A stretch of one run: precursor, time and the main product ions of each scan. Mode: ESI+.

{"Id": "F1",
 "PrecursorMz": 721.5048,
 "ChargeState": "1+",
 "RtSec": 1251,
 "msms": [[184.007, 100], [185.078, 21], [186.067, 11], [479.426, 1], [480.487, 3], [483.425, 1], [574.615, 1], [575.639, 7], [579.738, 1], [580.622, 2], [591.448, 1], [596.765, 5], [597.695, 9], [636.502, 1], [661.537, 1], [663.748, 1], [703.576, 2], [704.590, 1]]}

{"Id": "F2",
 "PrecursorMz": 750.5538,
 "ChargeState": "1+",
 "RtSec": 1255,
 "msms": [[184.048, 100], [185.043, 22], [186.080, 4], [359.296, 3], [361.326, 7], [364.288, 14], [387.396, 6], [390.320, 41], [392.294, 14], [603.633, 5], [609.721, 7], [625.594, 76], [626.594, 53], [651.590, 2], [663.647, 3], [706.531, 7], [707.602, 13], [732.631, 10]]}

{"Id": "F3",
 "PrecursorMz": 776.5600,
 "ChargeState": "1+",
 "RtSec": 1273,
 "msms": [[184.069, 2], [294.357, 3], [385.339, 37], [392.341, 100], [392.977, 3], [635.654, 1], [651.625, 1], [652.630, 4], [758.628, 16]]}

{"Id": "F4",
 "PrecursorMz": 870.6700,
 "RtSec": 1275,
 "msms": [[184.083, 4], [308.114, 1], [490.518, 3], [514.517, 1], [528.494, 2], [574.459, 2], [687.652, 6], [721.570, 2], [751.695, 2], [795.769, 1], [809.743, 1], [811.557, 41], [812.722, 100], [824.797, 3], [832.822, 1], [849.373, 2], [852.236, 3], [852.939, 6]]}

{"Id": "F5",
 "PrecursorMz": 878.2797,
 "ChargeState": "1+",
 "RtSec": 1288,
 "msms": [[104.107, 2], [163.060, 4], [166.063, 2], [184.073, 11], [207.069, 2], [220.073, 1], [223.064, 4], [225.043, 1], [237.079, 100], [279.146, 15], [280.150, 2], [281.050, 2], [299.062, 1], [311.098, 6], [355.070, 1]]}

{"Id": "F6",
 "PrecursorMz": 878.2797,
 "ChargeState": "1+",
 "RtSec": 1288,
 "msms": [[207.038, 1], [237.086, 22], [279.163, 13], [280.163, 1], [311.128, 3], [355.128, 1], [371.122, 2], [385.261, 1], [429.149, 1], [445.143, 1], [459.114, 1], [533.219, 2], [607.269, 6], [818.667, 2], [819.677, 1], [828.420, 13], [829.285, 100]]}

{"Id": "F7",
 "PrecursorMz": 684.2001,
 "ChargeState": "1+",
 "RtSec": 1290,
 "msms": [[147.066, 7], [149.045, 35], [207.032, 7], [221.084, 46], [223.063, 7], [225.043, 34], [239.095, 17], [266.284, 7], [266.999, 9], [281.051, 18], [285.009, 24], [299.061, 16], [341.017, 100], [355.070, 64], [359.028, 89], [400.984, 17], [429.088, 31], [475.002, 8]]}

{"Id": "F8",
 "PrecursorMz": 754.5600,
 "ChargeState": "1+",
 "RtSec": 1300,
 "msms": [[294.324, 2], [295.341, 2], [361.233, 22], [362.236, 25], [363.318, 4], [392.295, 100], [393.236, 98], [394.222, 14], [735.549, 33], [736.548, 10]]}

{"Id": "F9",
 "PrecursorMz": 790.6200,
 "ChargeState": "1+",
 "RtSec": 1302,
 "msms": [[125.000, 4], [184.073, 100], [185.077, 25], [186.077, 11], [343.194, 5]]}

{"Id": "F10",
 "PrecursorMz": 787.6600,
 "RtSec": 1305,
 "msms": [[184.073, 100], [185.069, 25], [186.036, 9], [769.728, 15]]}

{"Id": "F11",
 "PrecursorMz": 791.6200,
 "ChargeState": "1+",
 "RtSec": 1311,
 "msms": [[98.984, 1], [125.000, 4], [184.073, 100], [185.077, 33], [186.077, 24], [187.081, 3]]}

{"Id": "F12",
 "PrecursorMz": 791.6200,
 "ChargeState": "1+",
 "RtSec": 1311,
 "msms": [[184.021, 100], [185.015, 35], [186.021, 23], [186.973, 4], [526.383, 1], [762.087, 4], [762.712, 1]]}

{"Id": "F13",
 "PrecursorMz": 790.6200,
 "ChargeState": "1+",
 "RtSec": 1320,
 "msms": [[184.023, 100], [185.050, 25], [186.021, 11], [406.306, 2], [525.538, 1], [526.395, 1], [666.664, 12], [731.711, 2], [760.648, 4], [768.939, 2], [772.555, 2], [790.625, 9]]}

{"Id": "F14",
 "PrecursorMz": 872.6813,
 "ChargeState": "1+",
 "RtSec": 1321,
 "msms": [[183.969, 13], [309.330, 8], [689.689, 2], [690.695, 1], [811.435, 1], [812.662, 3], [813.598, 14], [814.741, 100], [826.794, 1], [833.630, 4], [834.724, 2], [837.711, 1], [842.149, 5], [842.802, 6], [854.697, 3], [855.665, 2]]}

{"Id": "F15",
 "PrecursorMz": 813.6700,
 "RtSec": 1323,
 "msms": [[184.000, 100], [185.016, 30], [186.021, 11], [754.651, 1], [795.693, 27], [805.044, 2]]}

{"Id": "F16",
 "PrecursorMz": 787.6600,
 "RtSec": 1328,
 "msms": [[184.050, 100], [185.044, 24], [186.084, 8], [663.668, 1], [769.745, 17]]}

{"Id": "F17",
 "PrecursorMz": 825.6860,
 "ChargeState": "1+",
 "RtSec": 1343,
 "msms": [[184.045, 100], [184.958, 11], [511.529, 1], [642.666, 2], [765.694, 7], [766.639, 15], [767.635, 1], [795.511, 4], [796.410, 5], [807.755, 10]]}

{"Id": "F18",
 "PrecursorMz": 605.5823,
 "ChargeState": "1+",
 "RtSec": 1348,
 "msms": [[299.210, 76], [300.306, 4], [345.428, 3], [346.309, 68], [568.573, 1], [569.658, 6], [570.532, 83], [586.590, 1], [588.491, 100]]}

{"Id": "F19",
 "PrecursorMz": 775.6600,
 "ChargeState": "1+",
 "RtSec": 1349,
 "msms": [[184.004, 100], [184.973, 30], [185.965, 12], [651.575, 2], [757.053, 1], [757.671, 21]]}

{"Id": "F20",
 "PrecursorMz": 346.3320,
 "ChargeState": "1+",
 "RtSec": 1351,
 "msms": [[81.086, 7], [95.127, 8], [97.006, 9], [99.128, 5], [106.958, 5], [109.052, 6], [111.097, 7], [121.030, 14], [135.042, 21], [149.000, 15], [158.189, 6], [172.139, 6], [253.291, 9], [254.246, 52], [271.239, 17], [272.247, 100], [290.356, 7], [329.222, 6]]}

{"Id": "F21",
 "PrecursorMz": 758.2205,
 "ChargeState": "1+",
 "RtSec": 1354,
 "msms": [[147.066, 14], [149.045, 73], [167.055, 13], [184.073, 84], [221.084, 48], [225.043, 35], [239.095, 18], [281.051, 100], [285.009, 17], [299.062, 84], [326.965, 12], [341.017, 73], [344.976, 22], [355.070, 48], [359.028, 63], [415.036, 58], [429.088, 15], [475.002, 8]]}

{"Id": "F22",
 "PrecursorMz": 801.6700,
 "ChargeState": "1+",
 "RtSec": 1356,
 "msms": [[184.018, 100], [185.002, 24], [186.033, 8], [782.773, 1], [783.720, 19]]}

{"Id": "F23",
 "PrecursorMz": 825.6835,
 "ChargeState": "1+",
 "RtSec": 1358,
 "msms": [[184.013, 100], [184.914, 3], [642.717, 1], [764.714, 3], [765.694, 22], [766.636, 27], [795.472, 3], [796.388, 6], [807.751, 21], [825.676, 3]]}

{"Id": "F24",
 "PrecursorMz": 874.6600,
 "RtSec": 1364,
 "msms": [[183.990, 36], [526.391, 9], [588.517, 2], [690.674, 3], [691.653, 2], [813.741, 9], [814.656, 100], [815.594, 60], [874.656, 7]]}

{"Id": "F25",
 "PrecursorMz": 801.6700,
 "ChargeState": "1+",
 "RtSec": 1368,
 "msms": [[183.978, 100], [184.944, 12], [185.983, 3], [660.610, 1], [783.796, 10]]}

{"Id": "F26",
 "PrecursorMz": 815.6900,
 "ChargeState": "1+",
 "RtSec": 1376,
 "msms": [[183.979, 100], [184.972, 23], [185.994, 7], [796.744, 7], [797.697, 18]]}

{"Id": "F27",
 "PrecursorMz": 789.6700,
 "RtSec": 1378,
 "msms": [[184.079, 100], [185.051, 25], [186.066, 8], [770.922, 3], [771.776, 19]]}

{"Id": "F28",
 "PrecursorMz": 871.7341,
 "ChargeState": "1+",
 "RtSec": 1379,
 "msms": [[268.128, 4], [269.286, 6], [523.412, 4], [605.213, 4], [633.445, 9], [667.624, 4], [687.147, 7], [688.531, 100], [689.578, 16], [752.667, 3], [787.693, 14], [811.583, 10], [812.555, 54], [813.641, 60], [835.470, 4], [852.922, 8], [853.815, 12], [854.758, 3]]}

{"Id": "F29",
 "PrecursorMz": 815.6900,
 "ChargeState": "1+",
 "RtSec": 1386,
 "msms": [[184.038, 100], [185.025, 29], [186.030, 9], [513.998, 1], [604.817, 1], [796.869, 2], [797.772, 24], [806.652, 2]]}

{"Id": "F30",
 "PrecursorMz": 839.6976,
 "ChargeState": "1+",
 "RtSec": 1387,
 "msms": [[184.026, 100], [184.801, 2], [655.741, 1], [656.696, 1], [762.690, 1], [778.776, 3], [779.686, 18], [780.666, 11], [809.919, 2], [821.757, 24]]}

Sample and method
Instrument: LTQ Velos ETD
Sample: run type: pooled QC; method: LC-MS/MS lipidomics positive mode
Project: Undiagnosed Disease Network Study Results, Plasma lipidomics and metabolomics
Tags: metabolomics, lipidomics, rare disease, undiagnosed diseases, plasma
